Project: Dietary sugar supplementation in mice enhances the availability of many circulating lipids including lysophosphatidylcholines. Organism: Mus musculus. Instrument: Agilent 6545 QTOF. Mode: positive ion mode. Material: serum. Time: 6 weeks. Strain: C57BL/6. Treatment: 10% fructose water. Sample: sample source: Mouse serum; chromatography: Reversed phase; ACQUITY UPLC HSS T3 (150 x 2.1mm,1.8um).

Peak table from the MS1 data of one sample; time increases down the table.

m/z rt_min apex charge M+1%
424.3 3.89 9.7e2 - -
619.4 3.89 6.9e2 - -
562.4 3.90 1.0e3 - -
742.4 3.91 7.1e2 - -
756.4 3.92 3.7e2 - -
1276.7 3.92 3.6e2 - -
568.4 3.93 1.3e3 - -
488.4 3.93 5.8e2 - -
283.2 3.93 5.3e2 - -
655.3 3.94 1.5e3 1 43
743.4 3.94 4.2e2 - -
423.3 3.94 1.5e3 - -
569.4 3.96 3.9e2 - -
478.3 3.96 3.5e2 - -
546.9 3.97 7.9e2 - -
568.9 3.97 6.8e2 - -
258.2 3.98 5.3e2 - -
482.3 3.99 1.2e3 1 32
543.3 4.00 1.3e3 - -
459.5 4.00 4.5e2 - -
563.4 4.00 3.7e2 - -
524.4 4.01 1.4e3 - -
401.3 4.01 6.7e2 - -
716.4 4.01 3.4e2 - -
546.4 4.02 1.6e3 - -
239.1 4.02 6.7e2 - -
444.3 4.02 4.1e2 - -
558.3 4.02 3.4e2 - -
397.3 4.03 1.6e3 - -
1030.7 4.03 4.8e2 - -
772.0 4.03 4.3e2 - -
718.3 4.04 1.5e3 1 31
916.2 4.04 3.7e2 - -
466.4 4.05 5.6e2 - -
524.4 4.07 1.6e3 - -
524.9 4.09 9.4e2 - -
986.7 4.09 8.6e2 - -
502.3 4.10 1.8e3 1 23
502.9 4.10 9.4e2 - -
352.3 4.11 2.5e3 1 25
503.3 4.11 1.2e3 - -
447.2 4.11 4.6e2 - -
750.0 4.12 4.2e2 - -
987.7 4.12 4.2e2 - -
372.2 4.13 9.6e2 - -
474.1 4.13 5.8e2 - -
422.4 4.14 6.5e2 - -
572.4 4.14 4.4e2 - -
357.3 4.14 4.2e2 - -
425.8 4.14 3.8e2 - -
850.5 4.14 3.5e2 - -
943.6 4.15 6.2e2 - -
480.8 4.16 1.0e3 - -
303.2 4.16 5.2e2 - -
471.8 4.16 3.8e2 - -
728.0 4.17 6.2e2 - -
727.5 4.18 6.9e2 1 61
706.4 4.18 4.4e2 - -
534.3 4.19 6.3e2 - -
480.3 4.19 1.5e3 1 27
942.6 4.19 1.3e3 - -
291.3 4.20 2.2e3 1 22
458.8 4.20 6.9e2 - -
458.3 4.21 1.5e3 - -
308.3 4.21 5.5e2 - -
478.3 4.22 2.6e3 1 26
705.4 4.22 9.9e2 - -
1320.7 4.22 4.3e2 - -
900.6 4.22 3.7e2 - -
705.9 4.23 7.8e2 - -
298.3 4.23 4.3e2 - -
898.6 4.24 1.9e3 1 49
330.3 4.27 1.3e3 - -
232.2 4.28 1.3e3 - -
684.4 4.28 6.8e2 - -
436.3 4.29 8.5e2 - -
247.2 4.29 4.5e2 - -
683.4 4.30 1.6e3 - -
529.4 4.30 8.1e2 - -
683.9 4.31 1.2e3 - -
543.4 4.31 4.1e2 - -
436.8 4.33 4.2e2 - -
640.9 4.33 3.9e2 - -
279.2 4.33 3.5e2 - -
661.4 4.35 1.9e3 - -
661.9 4.35 1.6e3 - -
543.5 4.35 1.0e3 - -
588.8 4.36 3.7e2 - -
284.3 4.37 1.2e3 - -
1260.8 4.37 3.7e2 - -
662.4 4.38 7.2e2 - -
543.5 4.38 1.5e3 - -
508.3 4.39 1.4e3 1 33
748.8 4.39 1.1e3 - -
732.5 4.39 6.5e2 - -
1276.7 4.39 4.2e2 - -
327.1 4.40 6.9e2 - -
456.2 4.40 5.7e2 - -
431.2 4.41 4.7e2 - -
369.1 4.42 2.7e3 1 25
